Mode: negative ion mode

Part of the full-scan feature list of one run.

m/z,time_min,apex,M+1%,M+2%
910.676,17.38,2.5e1,-,-
776.597,17.38,1.9e1,-,-
820.587,17.39,3.9e1,-,-
1020.738,17.39,3.0e1,-,-
469.333,17.39,2.2e1,-,-
959.661,17.39,6.3e1,-,-
437.341,17.39,5.7e1,-,-
1079.778,17.39,5.2e1,-,-
911.670,17.39,4.9e1,-,-
938.675,17.39,4.8e1,-,-
796.590,17.39,4.6e1,81,-
804.572,17.39,3.6e1,-,-
663.527,17.39,3.4e1,-,-
137.892,17.39,3.3e1,-,-
737.561,17.39,3.1e1,-,-
264.168,17.39,1.7e1,-,-
947.683,17.40,6.5e1,-,-
686.520,17.40,6.3e1,-,-
101.932,17.40,4.9e1,-,-
113.926,17.40,4.5e1,-,-
1049.738,17.40,4.4e1,-,-
766.611,17.40,3.0e1,-,-
881.661,17.40,2.7e1,-,-
851.647,17.40,1.8e1,-,-
937.656,17.41,6.0e1,-,-
200.859,17.41,5.4e1,-,-
1079.757,17.41,4.5e1,-,-
170.835,17.41,4.5e1,-,-
656.500,17.41,4.4e1,-,-
1006.703,17.41,4.2e1,-,-
1063.767,17.41,3.7e1,-,-
909.650,17.41,3.5e1,-,-
953.657,17.41,3.1e1,-,-
528.445,17.41,2.7e1,-,-
591.539,17.41,1.9e1,-,-
1035.726,17.42,4.9e1,-,-
926.672,17.42,4.0e1,-,-
1037.716,17.42,3.4e1,-,-
585.400,17.42,3.0e1,-,-
483.355,17.42,2.2e1,-,-
118.900,17.43,4.3e1,-,-
643.527,17.43,2.3e1,-,-
497.328,17.43,1.7e1,-,-
117.923,17.44,5.1e1,-,-
803.574,17.44,3.7e1,-,-
959.680,17.45,6.1e1,-,-
667.525,17.45,4.3e1,-,-
747.601,17.45,2.2e1,-,-
927.687,17.45,5.3e1,-,-
795.627,17.45,4.9e1,-,-
785.616,17.45,2.6e1,-,-
946.692,17.46,4.7e1,-,-
938.650,17.46,4.1e1,-,-
839.613,17.46,3.8e1,-,-
170.832,17.46,3.4e1,-,-
613.432,17.46,3.0e1,-,-
952.678,17.46,2.8e1,-,-
920.694,17.47,5.0e1,-,-
925.661,17.48,5.1e1,-,-
957.696,17.48,4.2e1,-,-
942.694,17.48,3.4e1,-,-
339.200,17.48,2.4e1,-,-
974.668,17.48,2.3e1,-,-
1123.754,17.48,2.2e1,-,-
635.494,17.48,2.2e1,-,-
1036.727,17.49,3.8e1,-,-
788.556,17.49,3.6e1,-,-
1003.652,17.49,3.5e1,-,-
1019.717,17.49,3.0e1,-,-
172.832,17.49,2.7e1,-,-
809.637,17.49,2.1e1,-,-
153.871,17.49,1.8e1,-,-
495.325,17.50,5.1e1,-,-
846.626,17.50,4.7e1,-,-
999.571,17.50,4.7e1,-,-
713.177,17.50,2.2e1,-,-
922.651,17.50,5.7e1,-,-
927.667,17.50,4.1e1,-,-
951.681,17.50,3.9e1,-,-
627.442,17.50,3.8e1,-,-
643.442,17.50,3.2e1,47,-
339.192,17.50,1.9e1,-,-
437.340,17.51,4.2e1,-,-
938.665,17.51,3.9e1,-,-
893.650,17.51,2.6e1,-,-
1081.773,17.51,2.6e1,-,-
881.643,17.51,2.2e1,-,-
668.513,17.51,2.0e1,-,-
847.618,17.52,4.6e1,-,-
1002.641,17.52,3.4e1,-,-
725.527,17.53,3.5e1,-,-
950.686,17.53,2.9e1,-,-
406.269,17.53,2.8e1,-,-
806.613,17.53,2.8e1,-,-
765.610,17.54,4.8e1,-,-
815.615,17.54,3.4e1,-,-
932.674,17.55,6.2e1,-,-
1009.736,17.55,5.4e1,-,-
832.615,17.55,4.2e1,-,-
681.524,17.55,3.6e1,-,-
797.597,17.55,3.5e1,-,-
907.637,17.55,3.1e1,-,-
928.684,17.55,2.8e1,-,-
790.582,17.55,2.7e1,-,-
453.327,17.55,2.5e1,-,-
991.700,17.56,5.0e1,-,-
761.608,17.56,4.6e1,-,-
759.571,17.56,3.9e1,-,-
897.686,17.56,3.7e1,-,-
870.613,17.56,1.7e1,-,-
719.559,17.56,5.2e1,-,-
641.480,17.56,4.0e1,-,-
656.514,17.56,3.7e1,-,-
172.836,17.56,2.7e1,-,-
703.480,17.56,2.4e1,-,-
1069.655,17.56,2.1e1,-,-
935.668,17.57,5.8e1,-,-
925.687,17.57,4.5e1,-,-
1077.769,17.57,2.5e1,-,-
1804.434,17.57,1.9e1,-,-
787.565,17.58,6.0e1,-,-
466.342,17.58,4.7e1,-,-
805.607,17.58,4.2e1,-,-
949.667,17.58,3.5e1,-,-
234.818,17.59,5.5e1,-,-
948.683,17.59,4.3e1,-,-
891.657,17.59,3.7e1,-,-
137.890,17.59,3.0e1,-,-
735.579,17.59,2.5e1,-,-
800.602,17.59,2.1e1,-,-
1002.627,17.60,5.6e1,-,-
714.509,17.60,4.5e1,-,-
999.605,17.60,3.9e1,-,-
705.574,17.60,3.8e1,-,-
1015.614,17.60,3.6e1,-,-
783.642,17.60,3.3e1,-,-
277.147,17.60,1.9e1,-,-
221.802,17.61,6.4e1,-,-
951.666,17.61,4.0e1,-,-
898.686,17.61,3.7e1,-,-
994.739,17.61,3.4e1,-,-
936.667,17.61,3.2e1,-,-
807.624,17.61,2.3e1,-,-
965.666,17.61,2.2e1,-,-
853.633,17.61,1.9e1,-,-
985.608,17.61,2.5e1,-,-
809.620,17.61,2.4e1,-,-
848.646,17.61,2.2e1,-,-
200.857,17.62,5.8e1,-,-
921.662,17.62,5.6e1,-,-
831.614,17.62,4.9e1,-,-
485.283,17.62,4.6e1,-,-
976.642,17.62,2.9e1,-,-
990.655,17.62,2.3e1,-,-
114.934,17.62,2.0e1,-,-
593.460,17.62,1.8e1,-,-
795.600,17.63,6.0e1,-,-
921.646,17.63,5.9e1,-,-
1009.746,17.63,3.4e1,-,-
1085.570,17.63,1.5e1,-,-
993.734,17.64,6.0e1,68,-
962.673,17.64,4.2e1,-,-
1005.681,17.64,3.9e1,-,-
762.613,17.64,3.6e1,-,-
821.559,17.64,3.6e1,-,-
952.653,17.64,3.1e1,-,-
729.516,17.64,2.2e1,-,-
1001.636,17.65,6.5e1,-,-
495.326,17.65,4.6e1,-,-
199.851,17.65,4.0e1,-,-
170.831,17.65,3.8e1,-,-
820.574,17.65,3.5e1,-,-
797.597,17.65,3.5e1,-,-
847.618,17.66,4.9e1,-,-
713.178,17.66,2.0e1,-,-
249.152,17.66,2.0e1,-,-
914.667,17.67,5.5e1,-,-
714.507,17.67,3.7e1,-,-
832.630,17.67,3.1e1,-,-
527.446,17.67,3.0e1,-,-
656.509,17.67,2.9e1,-,-
839.622,17.67,2.5e1,-,-
941.679,17.67,3.9e1,-,-
1069.601,17.67,3.1e1,-,-
989.669,17.67,3.0e1,-,-
174.829,17.67,2.2e1,-,-
395.257,17.67,1.9e1,-,-
787.566,17.68,4.8e1,-,-
325.187,17.68,1.6e1,-,-
125.899,17.69,4.8e1,-,-
963.678,17.69,3.9e1,-,-
877.650,17.69,1.9e1,-,-
762.601,17.70,3.2e1,-,-
971.699,17.70,2.7e1,-,-
1020.719,17.70,2.6e1,-,-
863.669,17.70,1.6e1,-,-
897.649,17.71,5.3e1,-,-
977.652,17.71,4.3e1,-,-
944.710,17.71,4.0e1,-,-
988.662,17.71,3.7e1,-,-
682.513,17.71,3.1e1,-,-
581.421,17.71,2.8e1,-,-
234.814,17.72,4.8e1,-,-
529.417,17.72,4.6e1,-,-
170.835,17.72,4.1e1,-,-
581.435,17.72,3.1e1,-,-
860.635,17.72,3.0e1,-,-
869.622,17.72,2.5e1,-,-
395.253,17.72,1.5e1,-,-
932.689,17.72,5.1e1,-,-
975.649,17.72,5.0e1,-,-
1002.647,17.72,5.0e1,87,-
937.656,17.72,4.6e1,-,-
223.801,17.72,4.5e1,-,-
132.899,17.72,3.2e1,-,-
847.658,17.72,3.2e1,-,-
804.577,17.72,2.8e1,-,-
935.690,17.73,4.8e1,-,-
906.706,17.73,4.6e1,-,-
101.930,17.73,4.1e1,-,-
118.899,17.73,4.0e1,-,-
799.586,17.73,3.7e1,-,-
1069.620,17.73,3.6e1,-,-
406.274,17.73,2.8e1,-,-
1019.729,17.73,2.4e1,-,-
955.647,17.73,2.2e1,-,-
993.724,17.74,5.3e1,-,-
940.667,17.74,4.8e1,88,-
656.506,17.74,3.7e1,-,-
820.557,17.74,3.4e1,-,-
995.701,17.74,2.8e1,-,-
579.449,17.74,2.5e1,-,-
790.580,17.74,2.5e1,-,-
1806.402,17.74,2.4e1,-,-
433.329,17.74,1.7e1,-,-
527.434,17.75,4.1e1,-,-
898.671,17.75,4.1e1,-,-
1079.767,17.75,3.3e1,-,-
928.670,17.75,2.8e1,-,-
628.434,17.75,2.1e1,-,-
483.332,17.75,2.0e1,-,-
545.452,17.75,2.0e1,-,-
795.607,17.76,5.9e1,-,-
935.667,17.76,5.4e1,-,-
793.623,17.76,4.2e1,-,-
992.703,17.76,3.6e1,-,-
1009.722,17.76,3.3e1,-,-
153.869,17.76,2.5e1,-,-
409.276,17.76,1.7e1,-,-
831.613,17.77,6.2e1,-,-
987.651,17.77,5.0e1,-,-
948.668,17.77,3.6e1,-,-
339.201,17.77,3.4e1,-,-
712.516,17.77,2.8e1,-,-
1077.765,17.77,2.6e1,-,-
236.816,17.77,2.0e1,-,-
249.151,17.77,1.6e1,-,-
845.605,17.78,6.0e1,-,-
1001.628,17.78,5.7e1,-,-
897.663,17.78,5.1e1,-,-
708.504,17.78,3.7e1,-,-
349.240,17.78,5.6e1,-,-
973.685,17.78,3.4e1,-,-
860.615,17.78,3.3e1,-,-
844.608,17.78,2.6e1,-,-
144.923,17.78,2.6e1,-,-
1063.787,17.78,2.5e1,-,-
275.735,17.84,4.4e1,-,-
165.839,17.85,2.9e1,-,-
118.901,17.85,2.2e1,-,-
344.861,17.85,1.8e1,-,-
196.814,17.87,6.3e1,-,-
302.713,17.88,5.3e1,-,-
290.712,17.88,5.2e1,-,-
394.687,17.88,1.8e1,-,-
176.835,17.89,6.1e1,-,-
241.798,17.89,5.7e1,-,-
277.772,17.90,6.3e1,-,-
279.765,17.90,6.3e1,-,-
179.842,17.90,5.4e1,-,-
208.829,17.90,2.6e1,-,-
235.777,17.90,2.5e1,-,-
190.829,17.90,1.9e1,-,-
124.888,17.90,1.7e1,-,-
358.719,17.91,2.2e1,-,-
159.860,17.91,1.5e1,-,-
243.802,17.92,5.7e1,-,-
558.663,17.92,2.3e1,-,-
245.806,17.92,2.2e1,-,-
107.908,17.92,1.3e1,-,-
157.867,17.93,2.3e1,-,-
255.834,17.93,2.1e1,-,-
140.872,17.93,1.9e1,-,-
138.871,17.94,5.3e1,-,-
122.894,17.94,2.6e1,-,-
206.832,17.94,2.4e1,-,-
517.661,17.94,2.3e1,-,-
519.668,17.94,2.0e1,-,-
410.744,17.94,2.5e1,-,-
404.719,17.94,2.4e1,-,-
117.933,17.94,2.0e1,-,-
801.515,17.94,1.9e1,-,-
140.869,17.94,1.7e1,-,-
324.764,17.95,4.2e1,-,-
299.820,17.95,3.3e1,-,-
252.832,17.95,3.1e1,-,-
486.668,17.95,2.4e1,-,-
742.558,17.95,1.8e1,-,-
560.678,17.96,4.6e1,-,-
145.934,17.96,3.3e1,-,-
135.900,17.96,3.0e1,-,-
558.681,17.96,2.0e1,-,-
743.544,17.96,1.9e1,-,-
689.619,17.96,1.8e1,-,-
254.828,17.96,1.8e1,-,-
559.664,17.96,9.6e0,-,-
297.828,17.97,6.3e1,-,-
127.874,17.97,6.2e1,-,-
172.868,17.97,4.9e1,-,-
103.919,17.97,3.0e1,-,-
138.910,17.97,2.6e1,-,-
182.851,17.97,2.3e1,-,-
101.938,17.97,1.8e1,-,-
100.930,17.97,1.7e1,-,-
847.519,17.97,1.2e1,-,-
671.630,17.98,3.3e1,-,-
182.895,17.98,3.2e1,-,-
523.695,17.98,3.2e1,-,-
673.610,17.98,2.5e1,-,-
675.595,17.98,2.3e1,-,-
537.707,17.98,2.2e1,-,-
467.779,17.98,1.5e1,-,-
261.858,17.98,1.3e1,-,-
171.876,17.98,1.3e1,-,-
132.867,17.98,1.3e1,-,-
515.688,17.99,3.1e1,-,-
369.757,17.99,1.8e1,-,-
352.852,17.99,4.6e1,-,-
788.565,17.99,2.3e1,-,-
513.694,17.99,1.3e1,-,-
145.930,18.00,3.4e1,-,-
400.743,18.00,1.4e1,-,-
707.603,18.00,1.1e1,-,-
424.784,18.01,3.9e1,-,-
525.703,18.01,3.8e1,-,-
163.845,18.01,2.3e1,-,-
640.648,18.01,2.2e1,-,-
634.625,18.01,1.7e1,-,-
135.903,18.02,3.9e1,-,-
755.567,18.02,2.0e1,-,-
534.711,18.02,1.6e1,-,-
469.769,18.03,4.1e1,-,-
515.677,18.03,3.6e1,-,-
207.832,18.03,3.2e1,-,-
435.724,18.03,2.6e1,-,-
658.632,18.03,2.3e1,-,-
788.565,18.03,2.3e1,-,-
642.638,18.03,2.1e1,-,-
245.800,18.03,1.8e1,-,-
562.689,18.03,1.7e1,-,-
786.526,18.03,1.5e1,-,-
627.638,18.03,1.3e1,-,-
510.715,18.03,1.3e1,-,-
573.696,18.03,1.0e1,-,-
218.866,18.04,6.4e1,-,-
103.922,18.04,2.9e1,-,-
654.633,18.04,2.2e1,-,-
833.520,18.04,1.7e1,-,-
582.695,18.04,1.7e1,-,-
364.789,18.05,4.0e1,-,-
443.736,18.05,1.8e1,-,-
681.641,18.05,1.6e1,-,-
772.541,18.05,1.4e1,-,-
628.625,18.05,1.3e1,-,-
542.710,18.05,1.1e1,-,-
364.795,18.05,2.5e1,-,-
289.788,18.05,2.2e1,-,-
538.700,18.05,1.6e1,-,-
278.855,18.05,1.2e1,-,-
560.678,18.06,3.2e1,-,-
716.634,18.06,2.8e1,-,-
535.709,18.06,1.8e1,-,-
580.682,18.06,1.4e1,-,-
354.771,18.06,1.4e1,-,-
757.585,18.06,1.3e1,-,-
537.710,18.07,1.9e1,-,-
794.544,18.07,1.0e1,-,-
352.851,18.08,3.2e1,-,-
129.877,18.08,2.0e1,-,-
183.015,18.08,1.4e1,-,-
541.702,18.09,3.8e1,-,-
469.779,18.09,3.4e1,-,-
117.937,18.09,1.2e1,-,-
165.839,18.09,9.9e0,-,-
344.859,18.10,8.5e0,-,-
650.623,18.10,2.1e1,-,-
136.869,18.10,1.7e1,-,-
333.788,18.10,8.7e0,-,-
414.768,18.11,2.1e1,-,-
103.920,18.11,2.0e1,-,-
